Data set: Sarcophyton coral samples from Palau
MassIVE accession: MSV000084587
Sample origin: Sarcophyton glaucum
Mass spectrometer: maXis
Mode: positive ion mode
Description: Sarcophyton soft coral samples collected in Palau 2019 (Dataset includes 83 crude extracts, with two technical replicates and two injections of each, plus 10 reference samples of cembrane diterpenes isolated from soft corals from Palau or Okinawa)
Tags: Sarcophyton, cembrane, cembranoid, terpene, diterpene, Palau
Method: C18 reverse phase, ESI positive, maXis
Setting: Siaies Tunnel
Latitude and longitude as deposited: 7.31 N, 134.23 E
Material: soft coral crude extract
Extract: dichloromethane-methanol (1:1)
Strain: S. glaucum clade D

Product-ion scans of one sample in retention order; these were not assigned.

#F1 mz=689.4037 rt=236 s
strong (>30%): 325.1266 341.1985 355.1783 357.1944 371.1744
medium (5-30%): 342.2015 353.1628 356.1812 358.1974 369.1591 372.1748 373.1901 373.2258 389.1563

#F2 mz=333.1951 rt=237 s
strong (>30%): 105.0386 119.0571 121.0720 131.0589 133.0742 135.0527 157.0754 159.0929 163.0509 169.0782 171.0930 175.0518 177.0690 217.1025

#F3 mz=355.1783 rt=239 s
strong (>30%): 355.1783
medium (5-30%): 93.0359 121.0719 131.0579 147.0901 183.0947 195.0975 201.1449 215.0407 221.1107 337.1750 353.1540
weak (<5%): 117.0390 252.1022

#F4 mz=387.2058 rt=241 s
strong (>30%): 387.2050
medium (5-30%): 93.0360 124.9924 143.0634 159.0916 211.1281 285.1667 286.1703 327.1801 341.1647 371.1757 385.1926
weak (<5%): 179.0598 283.1408

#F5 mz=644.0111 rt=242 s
strong (>30%): 327.2172 328.2232 341.2002 644.0045
medium (5-30%): 264.2517 325.2037 326.2036 329.2296 339.1808 343.2118 357.1953 500.4768 501.4814 602.0214

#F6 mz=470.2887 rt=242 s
strong (>30%): 306.2305
medium (5-30%): 150.0345 196.1472 208.1539 307.2337
weak (<5%): 93.0365 119.0538 121.0717 133.0025 133.0727 147.0895 149.1039 288.2244 357.1614

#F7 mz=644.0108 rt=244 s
strong (>30%): 327.1825 327.2184 339.1812 341.1993
medium (5-30%): 262.2387 264.2506 277.1245 325.2068 328.2211 342.1979 343.2156 500.4817 602.0247 644.0098

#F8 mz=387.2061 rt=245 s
strong (>30%): 285.1691 387.2058
medium (5-30%): 124.9925 286.1731
weak (<5%): 119.0545 143.0063 325.1387 327.1855 327.2171 343.1494 355.1769 357.1622 385.1935 385.2290

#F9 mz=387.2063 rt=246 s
strong (>30%): 285.1686 387.2055
medium (5-30%): 124.9925 286.1711
weak (<5%): 91.0205 105.0392 123.0513 125.9938 133.0754 147.0902 327.1804 355.1859 385.1892 385.2229

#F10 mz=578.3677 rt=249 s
strong (>30%): 104.0757 560.3612 561.3591 576.3524 578.3647
medium (5-30%): 105.0777 121.0761 132.0743 233.0992 241.0672 371.2108 373.1575 403.1443 562.3652

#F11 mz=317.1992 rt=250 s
strong (>30%): 105.0380 107.0539 119.0560 131.0577 133.0735 143.0589 145.0754 157.0759 159.0919 169.0777 171.0932 183.0950 185.1101 197.1115

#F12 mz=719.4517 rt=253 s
strong (>30%): 341.1970 345.2307 371.2103 401.2220
medium (5-30%): 342.2015 343.2108 346.2353 355.1786 372.2138 373.1907 397.1853 399.2064 402.2268 403.2378

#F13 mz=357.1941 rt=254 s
strong (>30%): 310.1771 355.1775 357.1940
medium (5-30%): 105.0388 119.0549 130.9738 145.0363 148.9862 156.0117 229.1039 293.0427 295.1509 311.1819 315.1535

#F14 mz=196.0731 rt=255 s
strong (>30%): 95.0160 120.9987 149.0345 167.0462
medium (5-30%): 77.0008 96.0194 122.0011 123.0521 135.0163 139.0145 168.0519
weak (<5%): 94.9475 145.0781 165.0477

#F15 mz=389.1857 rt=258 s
strong (>30%): 387.2056 389.1849
medium (5-30%): 131.0577 145.0734 195.0947 305.1280 313.1646 359.1874 371.1785
weak (<5%): 143.0586 201.0248 285.1705 287.1132 327.2109

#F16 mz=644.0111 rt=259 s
strong (>30%): 327.2166
medium (5-30%): 262.2408 264.2525 313.1743 325.2026 328.2211 341.1991 343.1766 343.2161 345.2407 502.4833 520.5055 521.5094 644.0078

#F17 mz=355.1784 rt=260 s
strong (>30%): 355.1783
weak (<5%): 105.0396 107.0564 133.0705 143.0577 145.0719 149.0716 157.0744 159.0946 209.1193 221.1145 313.1640 353.1609 353.1975

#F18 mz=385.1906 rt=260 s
strong (>30%): 385.1897
medium (5-30%): 109.0697 119.0568 133.0712 135.0545 157.0765 169.0784 175.0860 243.1633 327.1494 355.1771 359.1819 383.1733 383.2102

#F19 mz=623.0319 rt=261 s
strong (>30%): 477.9842 540.0037 623.0320
medium (5-30%): 331.9439 351.9501 393.9630 413.9692 415.9655 455.9826 475.9895 541.0071 558.0149
weak (<5%): 289.9297 457.9786

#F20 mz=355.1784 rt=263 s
strong (>30%): 355.1778
medium (5-30%): 91.0203 105.0390 107.0522 130.9751 131.0589 145.0733 148.9865 157.0798 166.9988 177.0649 190.9997 293.0399 339.1825

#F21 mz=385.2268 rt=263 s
strong (>30%): 385.2263
medium (5-30%): 325.2025
weak (<5%): 105.0370 145.0754 151.0855 163.0872 173.1085 189.0830 326.2083 341.1707 342.1729 359.1791 360.1814 383.1762

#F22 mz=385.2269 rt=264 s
strong (>30%): 385.2266
medium (5-30%): 325.2025 383.1759
weak (<5%): 107.0535 119.0560 121.0731 133.0735 159.0901 189.0807 326.2072 341.1682 342.1705 359.1787 360.1790

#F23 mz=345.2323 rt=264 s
strong (>30%): 95.0159 105.0380 107.0542 119.0559 131.0578 133.0729 145.0751 147.0910 157.0764 159.0927 169.0777 173.1092 211.1281 267.1961

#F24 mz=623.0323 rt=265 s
strong (>30%): 477.9850 540.0037 623.0314
medium (5-30%): 331.9431 351.9500 393.9627 413.9689 415.9657 455.9820 457.9778 475.9899 541.0072 558.0146
weak (<5%): 289.9290

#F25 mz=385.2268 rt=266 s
strong (>30%): 115.0562 116.0404 385.2270
medium (5-30%): 70.0274 97.0675 133.0697 158.0566 325.2016 333.2779 351.2896 352.2742 369.3010 370.2852 383.1739

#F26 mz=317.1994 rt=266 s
strong (>30%): 105.0383 107.0543 119.0558 121.0723 131.0574 133.0737 143.0583 145.0747 147.0904 157.0761 159.0922 169.0775 171.0932 183.0942

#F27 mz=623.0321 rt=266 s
strong (>30%): 540.0040 623.0319
medium (5-30%): 331.9421 351.9511 393.9634 413.9704 415.9673 455.9818 475.9904 477.9855 541.0053 558.0143
weak (<5%): 289.9290 457.9774

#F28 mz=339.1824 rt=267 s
strong (>30%): 339.1813
medium (5-30%): 105.0381 119.0551 121.0730 135.0908 145.0767 147.0901 159.0937
weak (<5%): 95.0515 107.0550 121.0350 137.0716 157.0793 303.1556

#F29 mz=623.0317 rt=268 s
strong (>30%): 540.0032 623.0319
medium (5-30%): 331.9432 351.9504 393.9629 413.9702 415.9656 455.9819 475.9892 477.9853 541.0070 558.0156
weak (<5%): 289.9300 353.9472

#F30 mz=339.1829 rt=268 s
strong (>30%): 339.1820
medium (5-30%): 91.0214 105.0388 119.0555 121.0732 133.0710 143.0594 147.0914 159.0913 161.0713 161.1072 165.0421 173.1116 229.1763

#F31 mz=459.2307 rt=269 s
strong (>30%): 399.2071 459.2310
medium (5-30%): 339.1827 355.2127 400.2098
weak (<5%): 340.1877 356.2166 401.2139

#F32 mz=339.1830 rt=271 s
strong (>30%): 339.1848
medium (5-30%): 91.0208 93.0351 109.0680 119.0542 131.0589 133.0742 147.0929 157.0762 159.0524 171.0943 173.1075 276.1418 337.1666

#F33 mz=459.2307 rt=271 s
strong (>30%): 399.2076 459.2318
medium (5-30%): 119.0565 267.1591 285.1718 295.1922 329.1697 339.1835 355.1508 355.2190 373.1605 391.1740 397.1949 400.2118

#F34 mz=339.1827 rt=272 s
strong (>30%): 339.1834
medium (5-30%): 79.0192 81.0351 95.0161 131.0569 133.0738 145.0736 147.0919 171.0913
weak (<5%): 84.9225 93.0348 135.0910 157.0762 181.0984

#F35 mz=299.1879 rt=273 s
strong (>30%): 119.0559 131.0572 133.0737 143.0593 145.0751 157.0772 159.0926 169.0790 177.0679 183.0950 197.1122 241.1414 253.1789 281.1757

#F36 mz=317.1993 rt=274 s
strong (>30%): 93.0362 105.0384 107.0536 119.0559 131.0578 133.0734 145.0753 147.0547 147.0906 157.0763 159.0924 163.0512 171.0934 177.0678

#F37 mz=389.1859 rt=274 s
strong (>30%): 371.1760 389.1862
medium (5-30%): 213.1444 219.0446 251.1072 311.2400 313.1398 327.1879 328.2521 329.1574 355.1758 370.2640 387.2049 387.2402

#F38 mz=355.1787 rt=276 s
strong (>30%): 355.1789
medium (5-30%): 93.0369 105.0390 119.0566 133.0735 143.0586 145.0748 147.0905 163.0502 169.0769 171.0948 177.0712 297.1707 314.1986

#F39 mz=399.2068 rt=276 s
strong (>30%): 399.2061
medium (5-30%): 329.1648 339.1830 340.1874 355.1466 373.1588 391.1704
weak (<5%): 311.1538 321.1248 327.1492 337.1376 357.1967 374.1614 381.1918

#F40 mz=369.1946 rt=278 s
strong (>30%): 369.1952
medium (5-30%): 105.0386 133.0720 151.0894
weak (<5%): 91.0207 109.0338 109.0698 135.0527 145.0746 147.0533 171.0961 183.0939 197.1124 204.9518

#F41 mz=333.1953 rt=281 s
strong (>30%): 165.0671 203.0867
medium (5-30%): 109.0700 137.0688 149.0707 166.0708 177.0685 189.0698 191.0848 205.1023 283.1555 301.1669
weak (<5%): 175.0889 204.0911

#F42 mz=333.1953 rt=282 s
strong (>30%): 165.0671 203.0864
medium (5-30%): 109.0700 137.0692 149.0704 166.0710 177.0685 189.0698 191.0856 205.1023 283.1556 301.1668
weak (<5%): 175.0887 204.0910

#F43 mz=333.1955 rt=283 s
strong (>30%): 165.0668 203.0868
medium (5-30%): 107.0541 109.0701 137.0692 149.0701 166.0712 175.0894 177.0673 189.0694 191.0861 205.1022 283.1559 301.1668

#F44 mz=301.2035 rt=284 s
strong (>30%): 93.0363 105.0383 107.0543 109.0333 119.0558 131.0573 133.0731 145.0753 147.0908 149.0704 157.0768 159.0925 163.0876 175.0890

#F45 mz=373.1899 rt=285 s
strong (>30%): 371.2083 373.1906
medium (5-30%): 107.0528 135.0528 145.0745 157.0772 163.0502 169.0760 177.0674 183.0941 197.1120 209.1120 211.1285 371.1740

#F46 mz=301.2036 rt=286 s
strong (>30%): 93.0367 105.0382 107.0538 119.0557 121.0719 131.0572 133.0737 145.0751 147.0905 149.0709 157.0767 159.0920 161.0714 175.0885

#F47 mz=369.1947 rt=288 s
strong (>30%): 369.1935
weak (<5%): 107.0533 119.0560 131.0567 135.0508 137.0717 151.0850 165.0664 169.0769 217.0915 247.9165 327.2234 357.1730 367.1876

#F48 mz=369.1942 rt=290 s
strong (>30%): 369.1944
weak (<5%): 95.0155 105.0382 107.0522 119.0570 131.0564 133.0736 145.0757 155.0605 160.0613 161.0659 165.0638 169.0788 187.0880

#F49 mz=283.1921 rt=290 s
strong (>30%): 105.0381 119.0555 131.0576 133.0746 143.0594 145.0754 157.0757 159.0919 169.0781 185.1107 197.1125 223.1291 225.1445 283.1922

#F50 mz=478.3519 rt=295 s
strong (>30%): 336.3154
medium (5-30%): 168.0455 337.3192
weak (<5%): 354.3287

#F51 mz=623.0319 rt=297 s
strong (>30%): 477.9858 540.0042 558.0155 623.0321
medium (5-30%): 289.9305 331.9431 351.9518 393.9624 413.9715 415.9655 455.9817 457.9786 475.9889 541.0060

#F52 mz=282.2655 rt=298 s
strong (>30%): 105.0376 119.0559 143.0598 145.0752 157.0768 159.0925 169.0765 171.0925 183.0950 195.0962 209.1133 223.1293 225.1459 282.2663

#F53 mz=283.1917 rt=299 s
strong (>30%): 107.0536 119.0555 131.0579 143.0586 145.0751 157.0766 159.0925 169.0780 171.0934 183.0941 197.1117 209.1140 225.1454 283.1914

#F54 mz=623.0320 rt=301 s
strong (>30%): 540.0036 623.0317
medium (5-30%): 331.9429 351.9501 393.9627 413.9705 415.9656 455.9821 475.9889 477.9846 541.0063 558.0154
weak (<5%): 289.9296 457.9777

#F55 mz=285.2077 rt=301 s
strong (>30%): 93.0373 105.0386 107.0541 119.0556 121.0718 131.0572 133.0735 143.0585 145.0746 147.0906 157.0753 159.0928 173.1090 285.2076

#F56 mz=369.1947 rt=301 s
strong (>30%): 369.1951
medium (5-30%): 105.0372 109.0705 121.0746 130.0482 131.0575 159.0903 171.1004 177.0664 184.1007 246.9069 247.9191 271.9207
weak (<5%): 116.0379

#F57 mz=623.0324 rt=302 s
strong (>30%): 477.9846 540.0037 623.0319
medium (5-30%): 289.9300 331.9425 351.9506 393.9631 413.9706 415.9667 455.9818 457.9799 475.9892 541.0055 558.0152

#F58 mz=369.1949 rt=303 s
strong (>30%): 369.1950
medium (5-30%): 81.0339 93.0366 107.0557 131.0554 133.0733 143.0657 145.0720 159.0910 161.1090 201.1041 311.9414
weak (<5%): 151.0847 297.9801

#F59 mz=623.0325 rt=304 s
strong (>30%): 477.9851 540.0040 623.0309
medium (5-30%): 331.9434 351.9514 393.9632 413.9696 415.9654 455.9826 457.9786 475.9888 541.0057 558.0148
weak (<5%): 289.9302

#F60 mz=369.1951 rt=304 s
strong (>30%): 369.1957
medium (5-30%): 84.9937 93.0343 109.0704 119.0570 121.0703 151.0864 159.0912 161.1122 211.1253 299.1440
weak (<5%): 161.0716 165.0684 285.9369
